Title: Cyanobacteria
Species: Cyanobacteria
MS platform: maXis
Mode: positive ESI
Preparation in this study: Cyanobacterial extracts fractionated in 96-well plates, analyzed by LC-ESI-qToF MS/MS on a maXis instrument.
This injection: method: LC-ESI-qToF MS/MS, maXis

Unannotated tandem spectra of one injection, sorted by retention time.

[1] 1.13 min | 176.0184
abundant (above 50% of base peak): 137.000 | less abundant (15-50%): 97.993; 101.002; 106.998; 116.005; 137.999; 146.006 | low abundance (below 15%): 76.098; 81.108; 90.984; 96.088; 98.993; 100.080; 107.996; 114.004; 117.002; 117.999; 125.012; 134.956; 134.983; 135.955; 137.060; 144.984; 147.003; 148.005; 154.025; 156.007; 156.958

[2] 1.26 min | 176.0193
abundant (above 50% of base peak): 97.994; 106.999; 116.005; 137.000 | less abundant (15-50%): 98.991; 101.003; 134.955; 146.006; 147.006 | low abundance (below 15%): 72.015; 91.978; 99.992; 100.075; 105.978; 107.998; 108.994; 110.031; 111.105; 117.005; 134.979; 137.055; 137.997; 138.993; 139.010; 140.009; 142.973; 147.054; 155.012

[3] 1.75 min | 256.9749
abundant (above 50% of base peak): 178.945 | less abundant (15-50%): 101.950; 134.956; 162.971; 179.962; 196.951 | low abundance (below 15%): 99.940; 129.054; 133.105; 152.920; 152.961; 176.951; 177.947; 178.077; 180.941; 189.157; 195.074; 197.970; 208.929; 212.970; 239.160; 239.200

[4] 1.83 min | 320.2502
abundant (above 50% of base peak): 162.972 | less abundant (15-50%): 240.987 | low abundance (below 15%): 44.938; 90.990; 120.896; 123.988; 138.968; 140.115; 162.939; 163.975; 164.969; 180.987; 215.128; 239.927; 240.930; 242.981; 272.986; 282.018

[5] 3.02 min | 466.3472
abundant (above 50% of base peak): 412.284; 430.293 | less abundant (15-50%): 227.145; 337.251; 413.285; 431.297; 448.304 | low abundance (below 15%): 119.089; 137.097; 151.109; 157.100; 158.079; 171.116; 189.129; 201.166; 209.131; 227.175; 228.178; 249.902; 255.180; 263.188; 288.909; 293.224; 309.257; 338.259; 414.280; 449.310; 464.185

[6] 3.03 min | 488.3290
abundant (above 50% of base peak): 157.168; 205.052; 239.150; 241.133; 263.129; 272.088; 300.097; 310.069; 319.234; 356.891; 386.890; 408.100; 413.271; 414.266; 440.705; 447.192; 470.279; 471.285; 486.292

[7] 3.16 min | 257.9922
abundant (above 50% of base peak): 178.945 | less abundant (15-50%): 134.957; 135.898; 135.925; 135.953; 149.965; 157.006; 162.969; 163.078; 172.952; 178.977; 179.965; 181.122; 188.056; 196.956; 197.973; 217.052; 225.158; 237.943; 239.148; 251.049; 256.274

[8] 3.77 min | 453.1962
abundant (above 50% of base peak): 107.966; 179.005; 204.127; 211.089; 224.946; 256.897; 295.197; 307.035; 318.172; 352.050; 368.034; 379.139; 384.790; 389.254; 415.697; 423.467; 451.279

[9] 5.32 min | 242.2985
abundant (above 50% of base peak): 162.974; 180.979 | less abundant (15-50%): 134.973; 147.117; 161.901; 186.102; 190.202; 198.023; 203.945; 210.090; 224.096

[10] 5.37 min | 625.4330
abundant (above 50% of base peak): 200.952; 220.928; 288.919; 338.099; 353.291; 365.138; 371.179; 418.869; 493.809; 533.811; 547.187; 567.090; 621.413; 623.021

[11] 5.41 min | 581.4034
abundant (above 50% of base peak): 128.952; 177.051; 220.931; 263.210; 353.269; 362.220; 366.170; 367.142; 375.961; 408.177; 424.833; 433.201; 456.980; 475.744; 477.829; 496.152; 502.783; 506.772; 520.388; 542.278; 546.178; 550.428

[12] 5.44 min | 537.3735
abundant (above 50% of base peak): 141.049; 156.074; 159.057; 200.941; 209.111; 220.928; 261.135; 265.968; 343.226; 348.865; 365.139; 380.874; 383.293; 409.231; 427.104; 471.823; 477.147; 480.491; 488.037; 494.079; 507.269; 509.859; 534.338; 535.758
